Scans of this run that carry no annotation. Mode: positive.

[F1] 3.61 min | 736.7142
718.338(100), 590.223(77), 428.134(63), 429.039(47), 720.305(39), 718.079(34), 706.382(32), 719.180(29), 392.056(28), 592.384(27), 721.412(23), 513.865(21), 678.118(20), 689.959(20), 443.118(20), 502.071(19), 410.041(18), 409.053(17), 437.908(16), 716.978(16), 427.166(15), 718.961(15)

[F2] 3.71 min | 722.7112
576.266(100), 577.261(52), 414.126(37), 415.168(11), 578.268(9), 704.311(6), 416.187(6), 576.490(5), 396.154(4), 704.501(4), 397.172(3), 577.596(2), 558.228(2)

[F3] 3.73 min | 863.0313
442.948(100), 440.892(20), 443.983(11), 441.869(7), 442.036(2), 718.315(2), 716.231(2)

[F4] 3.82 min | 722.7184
576.237(100), 414.125(62), 577.283(53), 415.110(18), 578.289(17), 396.181(7), 704.354(7), 396.975(7), 674.153(6), 706.139(6), 414.420(5), 577.582(5), 579.241(4), 415.363(4), 416.937(4), 703.182(4), 576.573(3), 685.055(3), 705.350(3), 375.053(3), 535.947(3), 692.240(3)

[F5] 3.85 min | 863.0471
440.941(100), 844.283(90), 442.891(82), 718.320(69), 445.883(52), 846.365(47), 861.349(45), 719.357(41), 831.165(37), 462.978(32), 843.183(28), 441.918(28), 846.084(26), 832.409(26), 521.064(24), 446.194(24), 743.429(24), 720.341(23), 398.940(23), 722.445(23), 845.500(23), 830.145(22)

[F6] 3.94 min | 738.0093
720.344(100), 718.310(58), 719.330(43), 721.334(32), 592.266(28), 430.107(19), 593.299(18), 736.382(18), 590.282(13), 319.742(8), 722.452(8), 718.524(7), 396.116(6), 428.033(5), 412.068(5), 392.991(5), 226.845(5), 431.123(3), 207.022(3), 654.241(3), 421.084(3), 442.241(3)

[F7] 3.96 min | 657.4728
639.109(100), 640.093(42), 621.097(16), 485.935(11), 503.847(7), 486.905(7), 641.119(5), 505.065(4), 504.063(4), 638.515(3), 622.072(3), 488.031(2), 336.897(2), 621.895(2)

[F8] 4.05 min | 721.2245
574.273(100), 576.255(55), 575.249(54), 412.140(52), 413.154(21), 414.185(16), 702.334(16), 704.413(15), 394.125(11), 577.309(10), 703.400(7), 575.353(6), 719.241(4), 705.401(3), 396.205(3), 719.468(3), 701.274(2), 395.226(2)

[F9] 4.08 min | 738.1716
736.313(100), 720.407(68), 718.324(61), 721.296(42), 590.211(32), 591.206(23), 394.090(22), 430.067(22), 719.379(20), 412.060(17), 410.039(17), 592.241(16), 428.093(16), 722.312(13), 430.250(10), 410.995(10), 736.610(10), 702.249(9), 556.187(8), 367.126(8), 366.140(7), 601.592(7)

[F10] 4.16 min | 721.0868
574.305(100), 704.418(75), 412.161(54), 575.288(46), 705.364(41), 576.236(33), 413.165(22), 414.191(13), 577.305(12), 702.396(8), 396.142(8), 394.060(7), 718.388(4), 395.168(4), 394.237(4), 719.418(3), 415.170(3), 703.355(3), 380.136(3), 559.299(3), 574.649(2), 558.272(2)

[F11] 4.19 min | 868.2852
850.500(100), 866.461(52), 851.482(48), 722.411(24), 852.468(17), 723.433(9), 848.436(7), 851.713(4), 850.768(4), 414.129(4), 724.276(3), 412.145(3), 705.338(3), 535.959(3), 866.729(2), 724.585(2), 720.371(2)

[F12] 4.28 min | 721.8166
704.354(100), 705.379(47), 576.246(44), 414.148(21), 706.352(14), 704.521(14), 574.204(12), 577.300(12), 412.125(10), 702.324(8), 575.265(6), 413.068(6), 703.440(5), 558.361(5), 396.049(4), 415.128(4), 559.220(3), 578.317(3), 382.154(2), 706.490(2)

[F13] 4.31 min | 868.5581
866.548(100), 866.782(19), 705.419(4), 850.529(4), 397.148(3), 722.422(3), 721.368(3), 396.180(3), 852.535(3), 706.470(2), 704.443(2)

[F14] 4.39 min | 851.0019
704.431(100), 705.396(95), 396.171(36), 706.420(30), 397.149(16), 707.430(5), 378.183(4), 558.285(3), 851.006(3), 398.083(3), 559.275(2), 379.205(2)

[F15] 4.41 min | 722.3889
720.363(100), 704.381(86), 706.373(67), 705.420(44), 576.306(30), 600.311(29), 601.309(14), 414.142(14), 558.262(14), 574.300(12), 412.090(11), 577.299(10), 380.106(9), 559.189(8), 702.377(8), 575.254(8), 415.140(7), 413.121(6), 396.145(6), 720.639(4), 560.348(4), 602.302(3)

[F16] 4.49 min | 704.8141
558.268(100), 559.271(56), 396.102(53), 397.150(19), 378.136(11), 560.267(10), 364.088(5), 379.123(5), 365.053(3), 380.094(3)

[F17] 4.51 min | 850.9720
704.362(100), 705.345(75), 706.334(52), 524.147(51), 396.120(25), 397.218(19), 705.603(17), 704.535(15), 832.409(14), 831.457(12), 707.339(11), 849.399(11), 834.400(7), 706.542(6), 398.134(6), 379.381(5), 364.214(4), 525.271(4), 525.079(4), 378.136(4), 382.142(4), 434.093(4)

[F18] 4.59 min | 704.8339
558.286(100), 396.164(55), 559.273(54), 397.165(20), 560.255(18), 378.161(9), 398.177(7), 702.413(5), 561.205(4), 379.129(4), 380.156(3), 364.157(3)

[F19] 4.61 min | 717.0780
572.228(100), 570.209(68), 410.125(57), 408.068(50), 571.211(36), 573.274(28), 392.111(22), 715.287(17), 411.129(17), 570.343(15), 409.124(12), 390.040(10), 574.272(9), 391.170(6), 558.246(6), 253.109(5), 281.022(5), 378.046(4), 375.995(4), 332.147(4), 572.757(4), 395.991(3)

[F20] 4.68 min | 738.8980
412.109(100), 396.135(91), 592.277(66), 397.158(63), 430.120(41), 720.328(40), 414.135(34), 413.102(31), 558.247(29), 593.270(29), 721.319(25), 574.244(19), 368.122(18), 484.170(15), 719.353(13), 594.233(13), 369.125(12), 722.371(11), 341.150(11), 380.197(10), 576.193(9), 592.376(9)

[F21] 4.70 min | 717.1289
570.271(100), 408.152(98), 572.311(81), 410.136(49), 390.101(45), 571.238(39), 409.107(32), 573.282(25), 700.329(25), 558.203(21), 391.089(18), 715.403(15), 701.299(14), 574.260(14), 699.418(13), 202.067(13), 392.202(12), 411.102(12), 558.398(12), 392.026(11), 363.194(10), 380.066(10)

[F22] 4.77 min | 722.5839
576.289(100), 414.140(47), 704.350(45), 577.263(43), 720.405(27), 378.150(15), 415.150(15), 578.271(14), 705.379(14), 398.146(11), 380.157(9), 396.110(8), 558.271(8), 702.337(8), 399.166(6), 416.101(6), 706.347(6), 397.140(5), 412.119(5), 574.204(4), 703.294(4), 379.106(4)

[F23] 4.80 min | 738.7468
720.369(100), 721.355(50), 558.238(41), 396.146(33), 414.148(27), 706.321(21), 412.148(21), 382.132(20), 368.178(18), 736.387(18), 722.357(17), 704.407(16), 559.264(16), 397.175(16), 592.342(15), 718.408(11), 707.334(10), 384.171(9), 260.164(9), 383.168(9), 369.244(8), 415.154(8)

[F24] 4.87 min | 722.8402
704.362(100), 560.288(56), 578.306(50), 576.263(42), 705.382(42), 398.208(36), 720.377(30), 414.152(26), 561.292(26), 416.128(21), 577.279(18), 579.337(13), 558.288(11), 706.371(11), 415.138(9), 630.344(9), 378.120(8), 631.333(8), 396.147(7), 559.328(6), 702.359(6), 399.174(6)

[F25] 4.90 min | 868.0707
706.434(100), 722.419(92), 398.166(63), 723.363(49), 707.421(48), 399.144(18), 724.374(12), 708.408(10), 380.173(9), 866.446(8), 560.331(5), 400.196(3), 381.216(3), 561.209(2)

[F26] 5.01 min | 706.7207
560.301(100), 561.308(50), 398.182(49), 704.404(18), 399.152(17), 562.315(7), 380.137(7), 381.232(3), 690.395(2)

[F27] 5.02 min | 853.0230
706.390(100), 707.407(58), 398.173(30), 708.378(17), 399.114(11), 400.200(7), 560.286(5), 708.571(4), 851.440(3)

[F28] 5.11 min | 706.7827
560.284(100), 398.174(56), 561.261(47), 399.149(28), 380.215(11), 562.218(9), 400.196(4), 366.020(2)

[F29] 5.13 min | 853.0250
706.432(100), 707.422(93), 708.429(25), 398.179(21), 850.526(18), 833.418(8), 399.188(6), 380.139(5), 709.420(4), 400.241(3), 832.410(3), 706.770(2), 381.148(2), 834.354(2)

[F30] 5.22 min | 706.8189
560.279(100), 398.159(56), 561.292(37), 399.186(12), 562.373(9), 380.122(6), 366.106(3), 381.097(2), 400.187(2)

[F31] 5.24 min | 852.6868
706.417(100), 707.388(63), 850.462(55), 708.414(18), 832.444(5), 709.407(4), 398.242(3), 688.471(3), 689.400(3), 399.131(3), 380.179(2)

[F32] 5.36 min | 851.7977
706.436(100), 707.364(50), 832.445(10), 708.363(9), 833.430(6), 688.385(5), 704.442(4), 709.439(3), 380.223(2)

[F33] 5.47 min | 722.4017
704.396(100), 690.368(79), 720.415(53), 705.406(50), 691.383(33), 204.100(12), 706.391(12), 692.386(8), 576.296(8), 380.213(6), 575.313(5), 634.265(4), 662.331(4), 378.184(4), 414.260(4), 676.303(3), 558.193(3), 412.168(3), 574.341(3), 396.103(3), 718.389(3), 382.084(3)

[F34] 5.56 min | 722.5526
704.369(100), 690.349(65), 705.307(40), 691.343(27), 720.429(23), 576.260(13), 706.359(12), 634.293(8), 414.141(8), 692.360(7), 204.110(5), 380.196(5), 574.269(4), 396.100(3), 579.229(3), 381.145(3), 676.344(3), 415.029(2), 663.296(2), 704.997(2), 382.203(2)

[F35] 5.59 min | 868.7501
722.375(100), 866.477(90), 723.376(49), 849.430(32), 848.453(31), 850.431(27), 706.409(27), 398.137(26), 724.396(22), 864.417(22), 707.470(21), 851.428(15), 380.139(13), 836.457(11), 399.113(9), 558.286(9), 835.379(6), 720.433(5), 704.372(5), 415.174(5), 708.407(4), 834.345(4)

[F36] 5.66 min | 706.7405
560.262(100), 398.141(52), 561.242(42), 399.204(18), 380.159(10), 562.265(9), 704.392(5), 558.258(3), 366.124(3), 381.078(3), 436.779(2), 603.266(2), 454.176(2), 382.082(2)

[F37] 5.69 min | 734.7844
588.303(100), 589.280(52), 688.388(20), 380.190(12), 689.341(11), 590.304(10), 398.208(6), 381.207(6), 366.180(4), 690.362(4), 399.150(4), 586.435(3), 704.422(2), 732.466(2), 542.323(2)

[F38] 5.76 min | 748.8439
602.341(100), 603.329(45), 688.375(32), 689.373(16), 604.326(10), 380.143(9), 398.167(8), 381.142(4), 690.455(4), 399.138(3), 586.331(2), 366.128(2)

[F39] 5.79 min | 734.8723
588.308(100), 589.288(50), 590.263(29), 688.363(25), 428.111(16), 690.407(14), 689.362(13), 380.192(13), 587.290(12), 706.273(12), 708.464(10), 398.116(8), 715.206(7), 717.400(7), 381.082(7), 559.239(6), 409.957(6), 716.143(6), 716.323(5), 704.327(5), 399.214(5), 564.272(4)

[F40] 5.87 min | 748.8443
602.308(100), 603.336(47), 688.355(31), 689.361(14), 398.168(14), 604.281(10), 380.177(9), 690.491(6), 731.202(5), 366.124(4), 399.177(4), 730.343(4), 605.281(4), 586.228(4), 560.277(3), 732.319(3), 747.320(2), 558.229(2), 381.091(2), 746.454(2)

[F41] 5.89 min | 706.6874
560.278(100), 398.159(37), 561.244(36), 399.126(18), 380.153(9), 676.273(6), 690.296(4), 381.250(4), 440.049(3), 587.143(3), 562.135(3), 574.275(3), 689.087(3), 557.147(3), 690.118(3), 523.210(2), 366.069(2)

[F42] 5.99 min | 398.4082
253.016(100), 339.053(89), 383.147(36), 225.866(35), 186.928(31), 206.053(30), 185.021(27), 260.303(25), 169.021(25), 355.073(21), 174.927(20), 142.053(17), 143.048(15), 160.990(13), 156.895(10), 133.038(9), 145.069(7), 149.955(5), 210.043(4)

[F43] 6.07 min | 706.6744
560.254(100), 398.116(61), 561.291(43), 399.126(13), 562.283(10), 380.229(8), 480.855(4), 688.352(4), 381.097(4), 690.201(4), 482.027(4), 479.002(3), 440.089(3), 540.553(3), 366.111(3), 502.940(3), 589.116(3), 689.431(2), 325.990(2), 400.184(2), 517.022(2), 687.236(2)

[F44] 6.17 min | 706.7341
560.264(100), 398.139(65), 561.248(48), 399.108(29), 380.098(11), 562.395(6), 479.126(6), 381.170(6), 656.930(5), 366.025(4), 690.225(4), 481.951(4), 687.219(3), 689.474(3), 396.974(3), 396.224(3), 672.152(3), 544.181(3), 426.898(3), 440.116(3), 461.897(3), 643.992(2)

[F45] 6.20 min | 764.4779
746.455(100), 747.314(86), 537.003(69), 762.415(66), 706.333(59), 732.317(54), 748.386(46), 538.938(44), 723.331(41), 733.322(29), 440.061(29), 426.085(28), 702.339(28), 440.257(27), 535.913(26), 618.126(25), 537.890(23), 560.335(23), 506.117(22), 561.222(22), 745.416(22), 704.246(21)

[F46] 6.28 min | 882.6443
428.103(100), 736.359(70), 429.062(29), 737.321(28), 410.108(19), 865.410(14), 720.402(12), 590.355(12), 411.123(11), 380.114(9), 863.374(7), 656.245(7), 864.407(6), 591.267(5), 721.272(5), 880.501(5), 412.053(5), 719.262(4), 555.117(4), 554.119(4), 609.960(4), 457.898(3)

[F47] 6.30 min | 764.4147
748.305(100), 746.367(89), 426.165(70), 441.005(70), 747.489(60), 421.968(55), 706.353(53), 728.148(52), 572.116(50), 582.322(49), 648.273(48), 734.298(47), 398.142(44), 558.161(44), 559.274(44), 537.929(43), 747.139(41), 397.210(40), 689.372(39), 601.433(38), 697.303(37), 749.243(37)

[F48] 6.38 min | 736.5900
428.102(100), 410.137(82), 590.239(67), 429.114(27), 591.250(24), 411.131(20), 392.108(16), 380.116(10), 284.052(7), 400.174(7), 382.160(7), 718.310(6), 225.073(5), 592.195(5), 393.160(5), 310.060(4), 381.133(4), 719.235(4), 398.182(4), 412.195(3), 285.128(2), 690.327(2)

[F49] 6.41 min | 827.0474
414.132(100), 790.437(86), 791.440(42), 703.321(20), 415.178(18), 792.370(12), 702.375(10), 704.397(9), 396.110(5), 809.323(4), 807.327(3), 810.353(3), 416.271(3), 748.280(3), 808.180(2), 380.058(2), 382.114(2), 405.085(2), 783.493(2)

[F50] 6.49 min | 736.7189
428.125(100), 590.287(74), 410.089(57), 591.245(30), 411.117(21), 718.265(20), 429.015(16), 429.204(13), 589.139(12), 430.173(11), 717.353(11), 392.018(10), 719.309(9), 412.116(8), 392.309(7), 720.251(7), 400.086(7), 393.105(6), 427.122(5), 379.897(5), 700.273(5), 244.781(5)

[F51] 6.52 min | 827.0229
790.460(100), 380.136(97), 791.367(34), 600.203(33), 704.348(24), 414.101(21), 702.449(17), 703.324(16), 810.325(16), 381.134(14), 601.266(14), 792.393(13), 809.416(13), 753.383(13), 807.293(12), 791.494(9), 793.428(9), 808.290(7), 808.534(6), 669.366(6), 782.356(6), 595.149(6)

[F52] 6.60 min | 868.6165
722.401(100), 706.442(83), 849.381(66), 398.215(55), 850.204(49), 707.344(46), 778.452(38), 852.411(35), 835.355(32), 750.241(32), 840.430(31), 360.022(31), 850.439(30), 524.210(26), 782.208(25), 851.405(25), 248.981(24), 548.241(24), 600.139(23), 807.240(22), 734.241(22), 855.398(22)

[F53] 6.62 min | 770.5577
593.191(100), 753.203(62), 752.157(50), 711.276(39), 754.330(35), 585.272(35), 594.263(34), 592.227(29), 540.277(26), 649.172(26), 385.052(25), 630.197(24), 755.428(24), 627.266(21), 398.866(20), 624.273(20), 638.230(20), 617.210(19), 752.522(19), 742.087(18), 723.335(18), 751.328(18)

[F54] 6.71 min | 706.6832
560.306(100), 561.253(47), 398.153(45), 562.239(18), 399.134(13), 670.048(11), 507.235(8), 688.380(7), 380.066(6), 399.275(5), 675.138(5), 687.175(5), 674.461(5), 528.127(5), 676.358(4), 381.217(4), 603.240(4), 622.335(3), 440.054(3), 588.210(3), 652.117(3), 579.356(3)

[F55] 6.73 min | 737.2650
591.205(100), 429.057(73), 411.135(58), 719.360(56), 392.199(32), 720.190(31), 558.234(30), 428.140(28), 691.224(25), 426.053(23), 393.236(20), 721.254(20), 497.058(20), 513.972(17), 430.127(16), 268.964(16), 409.102(15), 347.062(14), 439.986(14), 446.116(14), 411.934(13), 410.016(13)

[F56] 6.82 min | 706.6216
560.220(100), 561.240(53), 398.125(50), 380.120(20), 398.241(16), 399.074(13), 687.241(8), 224.116(8), 440.090(8), 562.168(7), 494.347(7), 689.303(6), 555.240(6), 468.928(6), 381.210(5), 384.053(5), 400.022(5), 366.272(5), 464.496(5), 643.334(4), 558.398(4), 651.022(4)

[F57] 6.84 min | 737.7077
718.359(100), 429.096(88), 719.342(54), 591.213(43), 411.098(33), 430.097(30), 720.297(27), 703.314(20), 721.273(18), 428.054(16), 592.142(14), 412.074(11), 377.053(10), 392.064(8), 269.034(8), 704.402(7), 573.238(6), 393.092(6), 592.277(6), 427.060(5), 694.304(5), 381.092(5)

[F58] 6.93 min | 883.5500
429.094(100), 591.222(25), 430.085(21), 865.413(14), 313.008(13), 410.982(11), 738.251(11), 412.136(10), 866.351(10), 381.148(9), 864.471(9), 845.637(8), 592.196(7), 745.116(7), 393.202(7), 380.958(7), 715.111(6), 574.211(6), 640.104(6), 836.385(6), 863.270(6), 736.242(6)

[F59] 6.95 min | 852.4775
706.318(100), 707.406(87), 850.406(83), 818.450(54), 833.422(51), 835.486(44), 262.928(37), 398.226(34), 731.435(33), 718.317(29), 706.538(29), 732.335(24), 791.402(24), 836.412(23), 760.773(19), 592.178(18), 833.001(18), 562.338(17), 618.054(16), 673.194(16), 760.243(16), 542.334(15)

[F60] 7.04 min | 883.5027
429.060(100), 412.175(33), 591.178(31), 737.397(26), 394.101(17), 430.068(15), 411.085(13), 413.175(11), 865.271(10), 866.337(10), 872.960(10), 440.036(10), 829.303(9), 684.260(8), 863.536(8), 703.342(8), 864.197(8), 657.086(7), 591.485(7), 851.478(7), 303.114(7), 574.136(7)

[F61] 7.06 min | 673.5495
511.200(100), 467.161(94), 614.202(41), 656.098(38), 629.244(36), 468.151(36), 655.235(31), 542.305(22), 657.241(20), 630.279(20), 427.059(18), 629.375(18), 428.098(17), 381.210(15), 636.118(15), 462.742(15), 456.334(15), 271.146(15), 558.319(14), 654.241(13), 512.427(12), 527.119(11)

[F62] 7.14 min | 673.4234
467.125(100), 655.259(99), 510.062(74), 629.350(65), 654.229(60), 469.053(53), 222.928(52), 639.199(47), 429.147(44), 493.053(42), 398.147(36), 588.990(35), 612.397(33), 480.054(32), 616.930(31), 467.424(30), 614.209(30), 668.272(29), 640.210(28), 601.023(28), 273.928(27), 343.053(24)

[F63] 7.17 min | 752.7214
734.465(100), 606.231(87), 735.481(43), 733.375(41), 735.242(37), 426.122(36), 468.291(35), 398.171(34), 690.178(34), 444.001(33), 734.151(32), 607.275(30), 439.023(29), 668.058(28), 581.174(26), 701.960(25), 588.321(25), 559.148(24), 259.991(24), 409.211(23), 555.272(22), 407.772(22)

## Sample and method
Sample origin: Fungi
Acquired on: amaZon X
Preparation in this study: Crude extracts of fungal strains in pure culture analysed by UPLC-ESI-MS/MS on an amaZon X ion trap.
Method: UPLC-ESI-MS/MS, amaZon X
Setting: root endosphere isolate
Material: crude extract of pure fungal culture
Dataset: Metabolomics-based chemotaxonomy of root endophytic fungi - UPLC-ESI-MS/MS dataset
